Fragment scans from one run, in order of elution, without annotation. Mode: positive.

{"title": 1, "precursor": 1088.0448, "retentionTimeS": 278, "data": [[900.4624,100],[900.9626,78],[159.0918,65],[901.4618,46],[1088.0377,32],[129.1015,18],[357.1570,16],[375.2262,15],[375.1698,14],[901.9608,13],[993.5032,12],[835.4194,11],[229.1541,11],[595.3322,11],[428.1993,10],[296.1643,10],[834.9095,8],[454.2194,7],[187.0860,7],[781.4084,6],[994.5108,6],[875.4256,6],[482.2372,6],[925.4751,5]]}

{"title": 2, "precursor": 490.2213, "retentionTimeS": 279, "data": [[184.0732,100],[104.1077,31],[86.0988,12],[490.2245,8],[124.9999,8],[185.0771,6],[185.0950,5],[147.0822,4]]}

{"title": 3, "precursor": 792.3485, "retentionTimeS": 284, "data": [[245.0760,100],[416.1297,90],[287.0888,74],[172.0600,49],[529.2141,41],[600.2481,37],[701.2506,30],[602.1841,28],[671.2873,25],[487.1565,23],[150.0592,23],[417.1350,20],[530.2155,18],[246.0777,16],[358.1632,16],[702.2506,15],[388.1354,15],[672.2985,12],[288.0898,11],[501.2183,11],[601.2537,10],[603.1863,9],[173.0648,8],[185.0537,8],[144.0662,8],[217.0810,8],[243.1356,8],[784.3776,7]]}

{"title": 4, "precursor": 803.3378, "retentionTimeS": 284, "data": [[803.3370,100],[737.8192,19],[487.1595,19],[800.8297,17],[738.3187,16],[800.3205,9],[356.1176,9],[738.8206,8],[416.1275,6],[488.1594,6],[245.0789,6],[801.3340,5],[86.0947,5],[717.8197,5],[801.8307,5],[660.8037,4],[438.1132,4],[734.8103,4],[706.2783,3],[529.2151,3]]}

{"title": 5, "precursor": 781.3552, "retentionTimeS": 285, "data": [[416.1313,100],[245.0785,83],[287.0879,59],[529.2147,51],[172.0616,44],[600.2517,44],[671.2901,37],[207.0800,34],[150.0597,27],[417.1335,20],[530.2224,18],[86.0978,17],[256.1663,16],[388.1338,16],[284.1987,14],[601.2546,14],[501.2162,13],[679.2740,13],[580.2122,12],[672.2955,12],[465.1768,10],[159.0761,10],[483.2064,10],[246.0838,9],[173.0637,9],[294.1126,9],[185.1269,8],[500.2292,8]]}

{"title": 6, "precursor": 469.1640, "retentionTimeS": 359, "data": [[349.2742,100],[469.1634,71],[125.9362,34],[350.2758,33],[179.1436,27],[389.2062,20],[293.2137,17],[257.1144,16],[253.0787,15],[360.0831,9],[223.9961,9],[123.0803,8],[387.1944,8],[371.1978,8],[126.9454,7],[372.1990,7],[237.0857,6],[258.1165,6],[184.0732,6],[180.1466,5],[157.9258,5],[390.2126,5],[197.0881,5]]}

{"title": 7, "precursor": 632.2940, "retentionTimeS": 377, "data": [[505.2328,100],[564.3062,41],[104.1076,38],[506.2403,29],[565.3118,20],[146.9817,14],[516.3078,8],[457.2313,6],[561.2786,6],[483.1918,6],[105.1105,5],[458.2350,5],[381.2421,5],[461.2102,5],[484.1948,4],[359.2592,4]]}

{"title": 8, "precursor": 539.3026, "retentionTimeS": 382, "data": [[184.0733,100],[104.1074,22],[124.9995,6],[86.0973,5],[185.0772,4],[524.3146,3]]}

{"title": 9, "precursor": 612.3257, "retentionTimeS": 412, "data": [[485.2652,100],[544.3372,52],[104.1068,33],[486.2667,25],[545.3430,15],[146.9824,12],[339.2882,10],[609.3347,10],[487.2665,9],[511.2238,7],[463.2245,5],[441.2386,5],[184.0733,5],[529.2320,4],[509.2110,4],[610.3468,3],[518.3345,3],[546.3405,3],[464.2265,3]]}

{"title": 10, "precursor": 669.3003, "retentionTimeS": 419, "data": [[669.3002,100],[283.0184,60],[489.2398,50],[265.0083,26],[387.2916,19],[176.9935,15],[507.2500,14],[490.2399,12],[427.2801,10],[203.0542,9],[508.2541,9],[357.0547,7],[651.2871,6],[195.0019,5],[145.1002,4],[184.0736,4],[485.2640,3]]}

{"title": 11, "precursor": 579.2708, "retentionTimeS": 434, "data": [[195.0027,100],[579.2714,95],[176.9926,54],[487.2253,27],[198.9743,19],[385.2753,19],[425.2684,17],[485.2029,17],[505.2318,14],[301.1416,13],[577.2462,13],[269.0401,11],[561.2592,10],[488.2258,10],[407.2592,8],[184.0730,8],[196.0076,7],[465.2401,7],[93.0694,6],[386.2727,5],[104.1088,5],[426.2701,5],[459.2515,4],[91.0571,4],[506.2387,4],[486.2022,4],[131.0853,4],[197.0036,3]]}

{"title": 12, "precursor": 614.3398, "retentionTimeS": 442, "data": [[487.2802,100],[546.3528,43],[488.2833,28],[547.3547,20],[104.1076,19],[146.9819,14],[553.2867,8],[341.3056,8],[465.2366,7],[86.0977,5],[105.1111,5],[612.3610,4]]}

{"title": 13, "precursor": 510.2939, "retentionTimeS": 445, "data": [[449.2426,100],[167.9806,51],[510.2896,40],[184.0737,27],[450.2445,23],[104.1076,14],[451.2542,11],[124.9378,10],[367.3188,8],[226.0204,7],[508.3325,6],[508.3741,6],[125.0012,6],[507.3345,5],[467.2395,4],[181.9700,3],[337.2721,3],[185.9874,3],[155.0090,3]]}

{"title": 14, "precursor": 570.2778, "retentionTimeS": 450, "data": [[465.2354,100],[483.2454,91],[484.2512,24],[466.2383,21],[184.0738,16],[513.2950,15],[570.2792,12],[124.9380,9],[104.1073,7],[485.2520,4],[514.2989,4],[142.9478,4],[467.2370,4],[146.9814,3]]}

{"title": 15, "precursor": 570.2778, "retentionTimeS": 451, "data": [[465.2357,100],[483.2450,99],[184.0740,40],[466.2360,26],[484.2506,23],[513.2900,15],[124.9366,14],[570.2795,11],[104.1067,11],[368.3538,9],[514.2974,5],[515.3082,5],[467.2473,4],[369.3543,4],[142.9481,4],[485.2557,4],[311.2955,3],[510.2965,3],[146.9825,3],[568.3450,3],[367.3153,2],[568.4527,2],[211.9723,2]]}

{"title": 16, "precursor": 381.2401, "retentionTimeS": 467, "data": [[381.2374,100],[117.0695,55],[214.1619,48],[105.0724,44],[133.1013,40],[174.1284,40],[91.0531,36],[161.0962,36],[146.0939,36],[159.1078,35],[171.1143,34],[121.0995,32],[134.0933,32],[145.1016,31],[93.0703,30],[148.1132,28]]}

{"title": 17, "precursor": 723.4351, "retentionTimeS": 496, "data": [[373.2108,100],[374.2153,22],[721.5062,21],[184.0739,12],[375.2206,7],[380.9927,5],[666.4924,4]]}

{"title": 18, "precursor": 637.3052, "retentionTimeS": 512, "data": [[581.2423,100],[525.1819,52],[582.2466,48],[337.0248,34],[393.0895,31],[637.3063,26],[526.1795,16],[147.1149,14],[469.1178,9],[394.0871,8],[161.1368,5],[184.8897,5],[242.8505,5],[375.2288,5],[634.4314,5],[226.9540,4]]}

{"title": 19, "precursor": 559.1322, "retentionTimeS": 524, "data": [[559.1323,100],[195.0018,19],[198.9740,11],[184.8909,7],[301.2158,7],[465.2416,6],[216.9171,6],[367.3207,6]]}

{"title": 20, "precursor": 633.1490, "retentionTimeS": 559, "data": [[633.1505,100],[184.8861,5],[200.9541,3]]}

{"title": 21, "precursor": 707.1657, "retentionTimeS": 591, "data": [[707.1683,100],[184.0740,5],[184.8870,3],[357.0630,3],[284.8121,2]]}

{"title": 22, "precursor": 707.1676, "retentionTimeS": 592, "data": [[707.1703,100],[184.0744,14],[284.8109,7],[184.8837,3]]}

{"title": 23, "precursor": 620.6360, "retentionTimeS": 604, "data": [[540.0063,100],[477.9899,39],[558.0166,34],[455.9865,21],[393.9705,18],[475.9943,16],[413.9764,15],[541.0078,12],[331.9536,11],[457.9884,10],[284.8126,9],[415.9743,9],[351.9599,8],[604.5980,7],[329.9608,5],[349.9638,5],[269.9378,5],[371.9693,4],[352.9437,4],[373.9705,4],[292.9275,4],[248.9790,4],[245.9375,4],[184.8893,3],[291.9410,3],[247.9359,3],[395.9639,3],[274.9328,3]]}

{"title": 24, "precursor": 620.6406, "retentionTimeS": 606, "data": [[540.0055,100],[477.9898,36],[558.0140,31],[393.9710,24],[475.9989,21],[455.9873,17],[415.9724,15],[413.9769,15],[331.9540,13],[351.9612,11],[284.8138,9],[541.0073,8],[457.9786,7],[289.9398,6],[604.6030,6],[184.8897,6],[411.9819,5],[478.9970,5],[290.9233,5],[350.3796,5],[373.9654,4],[333.9505,4],[391.9733,4],[168.0010,4],[285.8139,4],[245.9388,4],[329.9587,4],[353.9584,3]]}

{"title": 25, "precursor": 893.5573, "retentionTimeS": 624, "data": [[539.2414,100],[893.5555,45],[540.2471,41],[615.2560,24],[616.2598,10],[541.2484,8],[538.2325,5],[284.8164,4],[342.7745,4],[226.9537,4],[352.8033,4],[344.7668,4],[190.8999,3],[614.2454,3],[583.2352,3],[158.9632,3],[264.2643,3],[218.9172,2],[285.8148,2],[542.2263,2],[542.2583,2],[446.7104,2]]}

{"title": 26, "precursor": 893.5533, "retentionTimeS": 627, "data": [[539.2421,100],[540.2446,37],[893.5554,29],[615.2574,24],[541.2466,7],[616.2577,6],[614.2537,3],[583.2314,3],[352.8007,2]]}

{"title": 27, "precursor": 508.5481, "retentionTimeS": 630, "data": [[264.2690,100],[508.5469,83],[282.2798,19],[265.2724,17],[252.2671,11],[256.2593,6],[284.2921,3],[492.4746,3],[184.8863,2],[284.8146,2],[253.2754,2]]}

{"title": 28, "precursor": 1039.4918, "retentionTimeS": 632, "data": [[871.5745,100],[872.5766,65],[593.2759,17],[873.5820,15],[533.2552,9],[592.2737,9],[594.2783,7],[874.5800,3]]}

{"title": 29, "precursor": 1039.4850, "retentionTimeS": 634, "data": [[871.5741,100],[872.5762,63],[593.2752,27],[873.5785,21],[594.2813,9],[533.2557,8],[592.2691,7],[534.2560,6],[874.5867,4]]}

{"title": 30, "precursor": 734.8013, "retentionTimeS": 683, "data": [[226.9515,100],[158.9638,29],[362.9261,10],[294.9367,7],[90.9768,6],[227.9555,5],[430.9160,4],[673.4959,3],[598.5145,3],[200.9511,2],[218.9206,2]]}

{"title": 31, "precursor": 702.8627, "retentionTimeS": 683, "data": [[226.9515,100],[158.9634,27],[362.9258,11],[90.9771,9],[294.9373,5],[200.9516,4],[227.9524,3],[430.9160,3],[228.9596,2],[363.9264,2]]}

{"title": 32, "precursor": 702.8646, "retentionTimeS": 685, "data": [[226.9508,100],[158.9641,35],[362.9260,11],[90.9761,6],[430.9163,6],[227.9529,5],[200.9521,3],[294.9398,3],[216.9224,2],[132.9870,2]]}

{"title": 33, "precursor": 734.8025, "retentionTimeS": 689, "data": [[226.9515,100],[158.9642,32],[362.9259,12],[90.9768,7],[294.9388,6],[691.5027,5],[227.9559,4],[673.5010,3],[430.9129,3]]}

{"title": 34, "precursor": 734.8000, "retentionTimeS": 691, "data": [[226.9519,100],[158.9639,33],[362.9261,12],[294.9370,6],[227.9526,4],[90.9767,4],[228.9550,4],[200.9518,3],[691.5068,2]]}

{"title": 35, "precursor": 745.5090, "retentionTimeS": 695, "data": [[83.0610,100],[200.9519,55],[226.9512,36],[336.9265,27],[270.9758,15],[158.9649,9],[685.4335,8],[90.9771,6],[472.9020,5],[404.9099,5],[270.0026,4],[135.0023,4],[677.5087,4],[311.0098,4]]}

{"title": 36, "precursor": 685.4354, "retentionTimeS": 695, "data": [[685.4352,100],[226.9496,1]]}

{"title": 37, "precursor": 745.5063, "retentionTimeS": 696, "data": [[83.0607,100],[200.9518,62],[226.9518,39],[336.9279,29],[158.9652,14],[270.9762,9],[685.4366,8],[216.9203,7],[472.9068,5],[84.0628,4],[269.9918,4]]}

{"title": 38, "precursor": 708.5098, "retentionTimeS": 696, "data": [[200.9517,100],[551.3260,68],[495.2664,56],[663.4495,51],[607.3866,45],[226.9507,41],[608.3926,29],[552.3337,26],[336.9246,24],[158.9635,21],[664.4554,19],[496.2761,14],[439.2103,13],[404.9179,10],[90.9759,10],[706.4700,7],[553.3363,6],[162.0490,5],[298.0206,5],[227.9535,5]]}

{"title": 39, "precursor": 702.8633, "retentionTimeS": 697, "data": [[226.9516,100],[158.9640,29],[362.9243,16],[90.9760,7],[294.9396,5],[430.9086,4],[200.9523,3],[227.9531,3]]}

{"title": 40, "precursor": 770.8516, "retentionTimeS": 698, "data": [[226.9511,100],[362.9265,24],[158.9644,21],[430.9131,17],[294.9385,7],[227.9556,4],[90.9768,3],[498.9006,2],[200.9517,2],[363.9327,2]]}

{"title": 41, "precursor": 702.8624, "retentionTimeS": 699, "data": [[226.9517,100],[158.9642,29],[362.9261,11],[90.9775,8],[430.9132,6],[294.9377,6],[227.9555,4]]}

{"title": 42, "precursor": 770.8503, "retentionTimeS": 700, "data": [[226.9512,100],[362.9251,24],[158.9630,19],[430.9124,12],[294.9396,7],[90.9775,5],[227.9545,3]]}

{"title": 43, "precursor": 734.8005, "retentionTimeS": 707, "data": [[226.9512,100],[158.9642,22],[362.9244,16],[430.9123,7],[294.9348,6],[90.9767,6],[691.5153,4],[227.9548,3],[228.9539,2]]}

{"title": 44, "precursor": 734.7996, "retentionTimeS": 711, "data": [[226.9519,100],[158.9643,27],[362.9246,14],[430.9126,7],[294.9391,6],[90.9773,5],[691.5029,4],[227.9559,4],[200.9513,2],[673.4983,2]]}

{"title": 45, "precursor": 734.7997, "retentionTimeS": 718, "data": [[226.9507,100],[158.9643,21],[362.9265,14],[430.9135,9],[90.9778,6],[227.9551,5],[294.9417,4],[691.5076,3]]}

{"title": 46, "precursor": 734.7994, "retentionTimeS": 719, "data": [[226.9517,100],[158.9646,34],[362.9248,17],[90.9767,10],[430.9130,7],[294.9401,6],[691.5101,5],[673.5018,2],[363.9316,2],[692.5112,2]]}

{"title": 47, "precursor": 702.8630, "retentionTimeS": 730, "data": [[226.9512,100],[158.9640,26],[362.9254,13],[90.9770,9],[430.9144,7],[227.9558,4],[294.9381,4]]}

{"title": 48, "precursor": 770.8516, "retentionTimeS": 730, "data": [[226.9511,100],[362.9268,23],[158.9636,17],[430.9123,16],[294.9392,7],[90.9763,4],[227.9553,4]]}

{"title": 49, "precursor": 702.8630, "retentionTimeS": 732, "data": [[226.9512,100],[158.9641,27],[362.9251,16],[430.9126,6],[90.9770,6],[227.9553,5],[294.9385,4]]}

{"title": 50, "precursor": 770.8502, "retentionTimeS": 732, "data": [[226.9512,100],[362.9267,24],[158.9640,15],[430.9138,13],[294.9383,9],[90.9772,6],[227.9549,3],[200.9522,2],[498.8988,2],[363.9301,2]]}

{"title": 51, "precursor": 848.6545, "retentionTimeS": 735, "data": [[848.6568,100],[226.9514,26],[158.9627,7],[200.9512,6],[430.9151,5],[362.9240,4],[336.9235,3],[176.0667,2],[352.8952,2],[404.9122,2]]}

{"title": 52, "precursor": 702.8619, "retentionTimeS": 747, "data": [[226.9513,100],[158.9639,23],[362.9265,18],[430.9137,6],[90.9768,6],[294.9384,4],[227.9546,3]]}

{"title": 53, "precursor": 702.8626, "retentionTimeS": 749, "data": [[226.9511,100],[158.9639,25],[362.9260,13],[90.9764,7],[430.9131,6],[294.9386,5],[227.9550,4]]}

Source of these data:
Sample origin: Kyphosus hawaiiensis
Mass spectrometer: maXis
Preparation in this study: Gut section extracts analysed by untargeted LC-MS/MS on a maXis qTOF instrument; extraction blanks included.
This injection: setting: farmed; material: pyloric caeca; treatment: mixed Sargassum and Gracilaria diet
Dataset: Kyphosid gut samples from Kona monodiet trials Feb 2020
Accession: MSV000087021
